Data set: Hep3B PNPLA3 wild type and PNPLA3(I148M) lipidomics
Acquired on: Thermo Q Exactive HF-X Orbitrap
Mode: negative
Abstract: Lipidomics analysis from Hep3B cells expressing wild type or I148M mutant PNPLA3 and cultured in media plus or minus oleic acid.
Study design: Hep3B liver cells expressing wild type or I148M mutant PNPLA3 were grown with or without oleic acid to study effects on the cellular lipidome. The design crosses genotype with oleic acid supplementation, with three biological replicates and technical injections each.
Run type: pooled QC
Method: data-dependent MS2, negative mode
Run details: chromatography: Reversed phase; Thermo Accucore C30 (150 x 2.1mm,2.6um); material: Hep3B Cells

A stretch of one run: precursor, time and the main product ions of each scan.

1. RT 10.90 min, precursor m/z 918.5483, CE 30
big peaks (>25%)	112.984, 302.830
mid-size peaks (5-25%)	64.931, 87.954, 237.180, 344.069, 628.911, 703.393, 892.448

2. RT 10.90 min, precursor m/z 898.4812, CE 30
big peaks (>25%)	302.829, 703.417
mid-size peaks (5-25%)	68.080, 76.960, 80.974, 93.889, 204.774, 491.426, 531.405

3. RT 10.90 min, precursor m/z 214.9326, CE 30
big peaks (>25%)	56.914, 56.950, 65.092, 88.077, 125.086, 138.092

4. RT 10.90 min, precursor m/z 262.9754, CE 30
big peaks (>25%)	54.256, 57.621, 61.689, 62.224, 66.684, 72.712, 95.546, 96.552, 120.373, 143.595, 160.547, 183.939, 185.071, 203.766

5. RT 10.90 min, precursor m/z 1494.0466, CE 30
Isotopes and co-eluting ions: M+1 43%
big peaks (>25%)	109.964, 255.233, 283.243, 302.820, 302.841, 327.234, 456.898, 701.451, 1049.493
mid-size peaks (5-25%)	493.301, 567.825, 648.582, 804.514, 1277.756

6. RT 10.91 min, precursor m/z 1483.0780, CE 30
big peaks (>25%)	227.201, 255.233, 302.835, 715.968
mid-size peaks (5-25%)	167.868, 273.930, 281.249, 283.106, 312.946, 329.387, 506.810, 533.202, 791.216, 880.228

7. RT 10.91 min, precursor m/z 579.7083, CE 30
big peaks (>25%)	62.064, 113.848, 159.878, 185.206, 302.822, 302.841, 350.026, 360.344, 393.034, 451.980, 490.593, 548.181, 560.653

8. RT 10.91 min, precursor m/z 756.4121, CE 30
big peaks (>25%)	55.042, 62.094, 94.876, 124.902, 196.109, 302.822, 302.843, 392.327, 485.250, 541.843, 704.367
mid-size peaks (5-25%)	73.992, 74.026, 216.902

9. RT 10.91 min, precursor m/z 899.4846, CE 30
big peaks (>25%)	203.178, 302.831, 313.993, 396.159, 533.252, 625.063, 626.504, 664.025

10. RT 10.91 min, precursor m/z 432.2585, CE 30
big peaks (>25%)	92.065, 123.898, 149.835, 298.321, 302.835, 404.178

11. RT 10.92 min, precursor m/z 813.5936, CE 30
big peaks (>25%)	112.985, 302.832
mid-size peaks (5-25%)	62.030, 66.947, 68.995, 84.918, 87.987, 175.979, 205.997, 233.869, 463.489, 476.729, 530.215, 803.779

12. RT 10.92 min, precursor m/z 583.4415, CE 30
big peaks (>25%)	212.948, 212.958, 212.974, 384.702
mid-size peaks (5-25%)	56.897, 76.938, 174.919, 252.728, 254.918, 257.301, 261.966
